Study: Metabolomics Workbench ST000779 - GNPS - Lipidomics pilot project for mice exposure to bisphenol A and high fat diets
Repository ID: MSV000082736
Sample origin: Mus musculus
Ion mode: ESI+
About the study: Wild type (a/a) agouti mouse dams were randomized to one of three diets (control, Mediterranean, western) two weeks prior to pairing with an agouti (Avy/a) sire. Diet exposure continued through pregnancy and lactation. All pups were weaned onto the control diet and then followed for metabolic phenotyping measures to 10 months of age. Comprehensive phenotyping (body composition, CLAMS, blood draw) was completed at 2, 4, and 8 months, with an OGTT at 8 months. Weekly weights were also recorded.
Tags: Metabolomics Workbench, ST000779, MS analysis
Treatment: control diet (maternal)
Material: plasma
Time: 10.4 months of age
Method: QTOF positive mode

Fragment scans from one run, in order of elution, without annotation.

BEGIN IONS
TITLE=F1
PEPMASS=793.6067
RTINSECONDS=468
184.0727 20
185.0763 6
186.0773 5
252.2693 3
264.2686 37
265.2718 24
311.2914 4
601.6099 4
607.5654 78
612.6139 5
613.6120 23
615.6250 8
631.6220 9
734.5986 4
744.5681 23
744.6267 32
748.5865 100
END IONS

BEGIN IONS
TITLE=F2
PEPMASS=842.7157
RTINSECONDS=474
184.0733 29
784.6013 6
792.6722 20
800.6550 100
END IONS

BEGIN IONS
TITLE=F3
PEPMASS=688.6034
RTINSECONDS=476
313.2723 6
315.2688 5
339.2888 25
341.3055 5
387.3098 4
389.3042 15
415.3423 5
579.5327 4
617.5120 100
653.5671 61
671.5600 30
END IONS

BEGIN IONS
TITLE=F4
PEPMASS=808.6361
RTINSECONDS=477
184.0732 77
387.2884 3
388.2914 5
389.2942 3
614.1819 6
625.5148 13
667.6029 36
749.5071 18
749.6230 5
783.6788 5
801.6851 100
806.0439 3
END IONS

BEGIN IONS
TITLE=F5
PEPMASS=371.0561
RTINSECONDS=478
116.9676 11
195.0351 71
268.9494 6
310.9956 9
329.0056 18
339.2894 100
353.0424 5
371.0532 76
END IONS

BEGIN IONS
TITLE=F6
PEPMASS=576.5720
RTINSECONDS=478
195.0349 33
264.2685 7
268.9513 5
310.9969 7
329.0069 17
339.2903 4
353.0472 6
371.0544 100
565.0823 6
576.5742 12
END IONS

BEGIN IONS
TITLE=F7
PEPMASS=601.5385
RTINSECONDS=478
195.0356 6
236.2358 6
264.2687 26
268.9496 3
282.2807 4
310.9961 3
313.2794 4
329.0106 6
339.2868 4
353.0459 2
369.3555 8
371.0540 63
558.5542 4
565.0917 4
576.4102 2
576.5188 4
576.5726 48
583.5267 3
594.4915 2
594.5089 9
594.5783 10
601.5341 100
END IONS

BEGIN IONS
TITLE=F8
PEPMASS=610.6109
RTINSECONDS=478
195.0368 3
236.2368 7
264.2656 14
313.2722 6
329.0090 8
339.2862 3
340.2821 4
369.3503 6
371.0541 42
558.5560 5
565.0814 7
576.5083 4
576.5387 6
576.5748 42
594.4913 5
594.5238 5
594.5920 7
601.4022 4
601.5049 9
601.5360 100
END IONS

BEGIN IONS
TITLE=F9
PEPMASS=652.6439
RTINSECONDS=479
264.2668 6
339.2162 4
371.0554 14
377.2434 4
558.5890 4
576.5685 21
594.5209 8
594.5996 4
599.6412 7
601.5382 53
617.5392 4
631.4822 3
633.1759 7
633.4811 100
652.6367 9
END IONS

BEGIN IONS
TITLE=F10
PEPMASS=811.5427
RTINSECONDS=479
184.0721 41
185.0757 6
217.0173 29
339.2898 3
579.5338 95
601.5461 5
616.1758 8
617.1779 54
617.5115 54
631.6230 7
633.4871 7
634.4838 6
652.5553 3
662.5669 5
670.6202 6
694.5581 100
694.6389 4
752.5295 4
793.6732 19
END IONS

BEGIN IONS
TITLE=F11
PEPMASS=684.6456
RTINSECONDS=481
341.0181 9
355.0700 10
359.0297 8
429.0894 26
643.5281 100
666.6404 4
684.6518 10
END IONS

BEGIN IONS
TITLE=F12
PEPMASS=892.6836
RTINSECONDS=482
184.0730 18
804.5516 5
804.6740 14
808.6143 5
866.4923 6
866.6636 96
892.6812 100
END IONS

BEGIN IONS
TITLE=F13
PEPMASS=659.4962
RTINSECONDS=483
262.2542 3
263.2583 4
339.2903 17
445.0193 5
603.5375 100
621.0385 3
621.5461 30
659.5032 47
END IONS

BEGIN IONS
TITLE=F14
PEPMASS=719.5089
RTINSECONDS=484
319.1961 7
321.2111 15
339.2224 16
339.2860 7
351.2163 5
369.3513 15
380.2931 6
581.5404 6
603.0245 5
603.5372 56
603.5909 8
621.5256 6
621.5498 14
658.9902 7
659.4987 100
662.5536 5
679.3663 10
679.4498 5
679.5836 62
679.6212 13
679.6515 13
679.6796 5
END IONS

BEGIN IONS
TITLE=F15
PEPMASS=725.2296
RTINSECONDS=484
321.2137 4
339.2192 7
369.3493 3
449.0005 3
603.5402 8
621.0407 5
643.5278 5
659.4949 26
665.0053 12
679.5876 7
719.5755 100
725.2263 6
END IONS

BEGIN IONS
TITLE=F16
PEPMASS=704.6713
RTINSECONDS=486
59.0630 8
184.0727 3
262.2532 11
264.2689 12
610.5935 7
628.6017 100
704.6662 67
END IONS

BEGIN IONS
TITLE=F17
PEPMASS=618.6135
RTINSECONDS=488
250.2525 5
252.2696 4
264.2690 41
282.2783 5
559.1746 2
588.6111 3
600.6060 8
618.6169 100
END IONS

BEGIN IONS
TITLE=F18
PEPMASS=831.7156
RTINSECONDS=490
651.6475 3
669.6596 8
820.6646 100
END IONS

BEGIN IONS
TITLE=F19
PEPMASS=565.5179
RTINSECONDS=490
195.0359 11
310.9971 2
329.0078 6
371.0550 45
565.5206 100
END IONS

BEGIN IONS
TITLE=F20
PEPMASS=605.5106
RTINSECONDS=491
217.0179 16
279.1154 1
299.2583 1
341.3064 1
411.0461 14
429.0440 1
565.5191 42
587.0538 3
600.5527 2
605.5135 100
END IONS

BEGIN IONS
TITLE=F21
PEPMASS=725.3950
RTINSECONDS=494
282.2797 3
357.2054 8
369.3426 4
448.9953 7
621.0408 5
630.6177 5
631.5621 4
648.6307 47
665.0049 28
666.6428 100
725.3973 43
END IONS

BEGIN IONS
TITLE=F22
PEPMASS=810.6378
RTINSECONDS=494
184.0735 32
557.1646 3
616.1790 69
669.6199 100
725.5524 5
751.5256 4
808.0473 3
END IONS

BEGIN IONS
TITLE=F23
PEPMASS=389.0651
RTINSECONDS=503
116.9684 15
134.9787 4
195.0360 100
329.0077 3
341.3072 12
371.0550 26
389.0650 8
END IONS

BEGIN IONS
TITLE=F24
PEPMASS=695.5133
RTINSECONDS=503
217.0174 7
264.2687 6
295.1944 7
313.2057 4
323.2259 12
341.2362 7
369.2296 2
379.2508 2
411.0466 6
579.5349 47
580.5389 15
604.5596 3
604.6026 7
605.5497 2
635.4938 35
695.5151 100
END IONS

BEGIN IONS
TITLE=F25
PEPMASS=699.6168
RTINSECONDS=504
295.1941 3
313.2054 12
314.2119 6
323.2267 8
341.2374 19
341.3048 6
342.2414 7
369.2289 3
369.3496 4
370.3544 6
579.5338 20
580.5371 9
581.5427 9
601.5158 10
635.4918 26
636.4955 43
639.4832 3
681.6035 14
695.5170 56
696.5170 100
696.6554 18
699.6096 10
END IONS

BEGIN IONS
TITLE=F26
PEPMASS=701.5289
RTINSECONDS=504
341.2375 5
341.3076 4
369.3526 3
370.3550 3
579.5371 11
580.5376 3
601.5131 7
619.5284 100
635.4944 10
636.4963 17
639.4966 3
641.5107 6
681.6080 8
695.5142 20
696.5172 27
696.6559 7
699.4908 37
699.6222 6
701.5304 60
END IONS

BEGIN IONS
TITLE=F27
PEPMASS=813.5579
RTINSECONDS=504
184.0736 25
217.0180 75
264.2693 4
619.5287 94
632.6359 5
633.6381 3
671.6321 22
672.6406 7
681.6037 9
716.6417 4
794.6193 3
794.6880 19
795.6949 7
813.5584 100
END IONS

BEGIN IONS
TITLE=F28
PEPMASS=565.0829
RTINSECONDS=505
195.0361 28
310.9980 6
329.0084 14
353.0446 3
371.0555 100
565.0821 6
END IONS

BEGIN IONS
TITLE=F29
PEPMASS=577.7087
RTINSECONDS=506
195.0363 31
268.9491 4
310.9959 8
329.0083 17
353.0461 4
371.0547 100
565.0824 3
END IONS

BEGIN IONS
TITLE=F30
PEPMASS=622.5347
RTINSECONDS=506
252.2683 4
264.2693 43
282.2787 7
371.0559 7
586.5915 9
603.5546 77
604.6034 100
622.5380 66
END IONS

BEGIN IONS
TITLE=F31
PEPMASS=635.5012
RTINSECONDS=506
252.2697 6
264.2695 65
282.2814 9
600.6174 3
612.6085 11
630.6209 100
635.5004 40
END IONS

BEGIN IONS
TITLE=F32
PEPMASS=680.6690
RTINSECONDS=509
59.0636 4
252.2710 3
264.2689 36
282.2793 6
381.2995 4
383.3165 19
407.3156 24
409.3311 4
575.5031 22
600.6046 4
605.5509 22
612.6072 13
621.0375 4
630.6180 100
648.5541 33
648.6270 19
663.4589 4
680.6668 28
END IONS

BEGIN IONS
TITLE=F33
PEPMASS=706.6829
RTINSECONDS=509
59.0641 14
264.2693 5
369.3528 5
370.3572 4
383.3152 18
407.3143 26
409.3309 10
435.3496 6
445.0197 4
573.4860 4
575.5038 28
605.5525 7
621.0341 4
621.5320 14
630.6225 35
647.5429 4
648.5521 10
648.6235 8
663.4525 3
680.5822 78
680.6634 30
706.6801 100
END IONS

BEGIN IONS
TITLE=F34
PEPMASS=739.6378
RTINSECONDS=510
59.0635 10
359.2180 1
369.3517 2
370.3558 4
407.3125 1
409.3340 1
575.5035 3
619.5294 2
621.5323 2
630.6143 3
647.5519 1
648.5448 1
648.6189 1
679.4812 1
679.5359 2
680.5793 7
680.6570 2
698.4864 3
706.5136 4
706.5774 19
706.6831 20
739.6336 100
END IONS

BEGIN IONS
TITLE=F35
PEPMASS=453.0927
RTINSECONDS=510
217.0185 39
259.0661 100
283.2065 4
301.2166 11
319.2273 11
453.0953 18
END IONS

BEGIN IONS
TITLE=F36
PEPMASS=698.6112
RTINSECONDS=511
161.1324 4
295.2284 9
319.2258 5
369.3528 100
605.5529 12
638.1570 5
647.5474 83
656.1712 3
663.4518 4
663.5739 21
687.5205 7
687.5692 45
698.6089 90
END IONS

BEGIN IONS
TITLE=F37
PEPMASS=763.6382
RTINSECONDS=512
59.0636 4
359.2207 8
645.5429 4
727.5652 100
763.6304 66
END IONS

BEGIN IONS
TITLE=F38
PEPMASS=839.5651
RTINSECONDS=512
184.0722 4
217.0178 32
645.5443 66
698.6521 10
727.5615 43
763.2189 20
763.6302 100
839.5714 43
END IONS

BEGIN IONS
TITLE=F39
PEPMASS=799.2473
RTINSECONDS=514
217.0179 53
411.0474 100
587.0558 15
605.0746 36
645.5449 56
781.0843 7
799.2487 17
END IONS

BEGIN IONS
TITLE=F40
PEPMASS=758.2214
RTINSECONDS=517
184.0731 13
633.5436 100
758.2219 23
END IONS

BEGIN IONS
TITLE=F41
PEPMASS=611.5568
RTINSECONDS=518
327.2903 59
341.3057 11
593.5505 100
END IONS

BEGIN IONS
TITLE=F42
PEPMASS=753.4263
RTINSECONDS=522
579.5330 100
668.6516 6
684.6240 5
694.5370 13
694.6814 19
753.4272 25
END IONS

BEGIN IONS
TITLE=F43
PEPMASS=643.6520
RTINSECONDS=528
267.2690 5
268.2722 4
341.3048 61
342.3084 63
606.6506 7
607.5663 17
608.5684 100
609.3873 18
609.6096 21
609.8182 5
609.9973 8
610.1907 6
610.3756 4
610.5728 5
626.5803 7
END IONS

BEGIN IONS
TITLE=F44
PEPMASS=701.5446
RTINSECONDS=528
341.3072 14
342.3080 18
578.5208 4
608.5684 100
665.6577 7
683.6356 23
683.6763 11
701.5434 24
END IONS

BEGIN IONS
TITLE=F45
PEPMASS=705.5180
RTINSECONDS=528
333.2045 6
341.3026 13
342.3097 16
453.2147 5
578.5189 3
579.3566 5
603.5410 3
608.5690 100
647.5648 5
665.6603 8
683.6353 31
701.4507 3
701.4926 5
701.5432 44
END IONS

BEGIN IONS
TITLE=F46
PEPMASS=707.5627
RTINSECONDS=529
175.0448 3
327.0782 4
333.2047 3
341.3051 11
342.3101 7
399.2952 7
441.3092 10
453.2176 7
579.3610 11
607.5616 2
608.5658 59
647.5558 10
648.5707 3
665.6619 6
683.6255 15
683.6738 7
689.5542 2
701.5511 30
705.5034 67
705.5940 9
705.6551 16
707.5686 100
END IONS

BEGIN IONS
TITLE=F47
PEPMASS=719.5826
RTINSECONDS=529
338.2016 4
341.3022 3
361.2843 4
399.2943 6
412.2408 6
441.3089 10
579.3344 3
579.3668 3
608.5695 26
647.5576 5
678.4965 14
683.6126 5
683.6761 5
701.5165 3
701.5510 12
705.5015 36
705.5800 5
705.6542 7
705.6757 4
707.5078 19
707.5672 91
719.5792 100
END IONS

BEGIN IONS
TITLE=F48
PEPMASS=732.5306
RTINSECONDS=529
184.0717 6
356.2143 4
412.2367 5
425.2263 3
441.3086 3
453.2177 3
579.3660 4
608.5634 6
608.5938 4
647.5566 100
678.4942 8
701.5550 4
705.5034 10
707.5179 11
707.5645 29
719.5803 79
732.5383 63
END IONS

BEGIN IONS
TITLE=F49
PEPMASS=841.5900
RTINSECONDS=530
217.0175 52
647.5582 100
700.6683 3
707.5672 7
719.5825 14
732.5400 27
841.5851 59
END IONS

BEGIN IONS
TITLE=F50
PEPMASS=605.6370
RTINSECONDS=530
195.0356 45
268.9503 5
310.9986 8
329.0079 23
353.0439 5
371.0547 100
565.0829 4
END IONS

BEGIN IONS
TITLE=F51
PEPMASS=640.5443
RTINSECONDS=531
252.2685 9
264.2694 100
282.2799 15
368.3896 4
602.6319 3
614.6266 11
631.5865 3
632.5612 5
632.6313 99
END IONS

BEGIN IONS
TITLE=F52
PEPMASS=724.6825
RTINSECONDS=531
100.1127 15
323.2254 42
324.2298 9
341.2367 50
342.2406 6
359.2482 3
369.3514 3
379.2548 7
397.2645 6
610.5780 14
663.5271 100
664.5243 40
724.6804 24
END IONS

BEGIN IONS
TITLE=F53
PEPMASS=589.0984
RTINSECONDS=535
201.0426 32
219.0545 25
394.0598 3
395.0731 100
589.1035 9
END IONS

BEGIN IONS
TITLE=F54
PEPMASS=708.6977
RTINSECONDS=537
264.2687 12
614.6251 5
632.6346 36
647.4614 6
647.5585 9
650.4726 65
650.5696 100
650.6424 7
708.6964 12
END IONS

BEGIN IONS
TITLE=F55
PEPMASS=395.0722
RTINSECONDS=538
140.9860 9
158.9977 6
201.0445 100
219.0550 92
269.0075 4
311.0198 5
312.0188 3
353.0647 4
395.0732 75
END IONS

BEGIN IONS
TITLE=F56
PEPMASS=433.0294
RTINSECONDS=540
195.0369 16
196.0388 6
217.0177 4
237.0822 6
238.0827 11
239.0000 100
239.0913 9
433.0243 23
END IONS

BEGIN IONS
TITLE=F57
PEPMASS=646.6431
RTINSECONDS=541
238.9995 3
252.2695 3
264.2679 37
282.2803 6
283.2638 5
340.3572 8
596.5981 80
628.6412 6
646.6493 100
END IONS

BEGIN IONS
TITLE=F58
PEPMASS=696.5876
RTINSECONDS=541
264.2692 27
282.2796 4
293.2106 3
311.2223 5
369.3526 31
581.5420 13
596.5966 27
628.6359 6
646.6492 100
678.6766 17
696.5933 27
END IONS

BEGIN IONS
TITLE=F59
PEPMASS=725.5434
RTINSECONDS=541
264.2673 2
292.3014 1
293.2108 2
310.3098 1
311.2203 1
339.2903 2
341.3140 1
357.2044 9
369.3522 15
581.5404 9
596.5960 5
628.6432 2
646.5447 1
646.6083 2
646.6506 19
660.6713 1
665.0037 1
678.6767 12
696.5963 13
696.6871 25
723.2545 1
725.5482 100
END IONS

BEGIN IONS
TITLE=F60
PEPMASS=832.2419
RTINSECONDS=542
281.0499 3
299.0591 3
355.0696 14
357.2021 5
369.3495 3
503.1073 3
594.1719 2
638.1581 4
646.6520 6
649.5198 3
656.1682 7
678.6766 4
696.5831 4
696.6841 9
725.5462 78
725.6225 5
773.5073 3
832.2346 100
END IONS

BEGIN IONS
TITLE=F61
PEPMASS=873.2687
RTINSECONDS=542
355.0706 12
649.5068 4
656.1714 12
725.5496 26
773.5201 4
832.2194 100
832.5848 26
873.2684 16
END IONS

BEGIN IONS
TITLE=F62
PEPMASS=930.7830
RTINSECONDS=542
293.2099 4
355.0712 2
577.5194 5
603.5336 10
629.4771 3
631.4926 23
633.5054 2
639.5047 2
656.1729 4
696.6862 2
725.5517 9
832.1894 14
832.2332 29
832.5870 12
872.7012 3
872.7421 2
873.2716 16
873.7120 6
895.7263 2
895.7537 3
913.7453 6
930.7794 100
END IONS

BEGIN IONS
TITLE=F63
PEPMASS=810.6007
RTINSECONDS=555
184.0735 15
557.1616 1
616.1763 32
636.5985 2
684.6140 2
747.5265 1
747.6382 8
751.5264 1
810.6022 100
END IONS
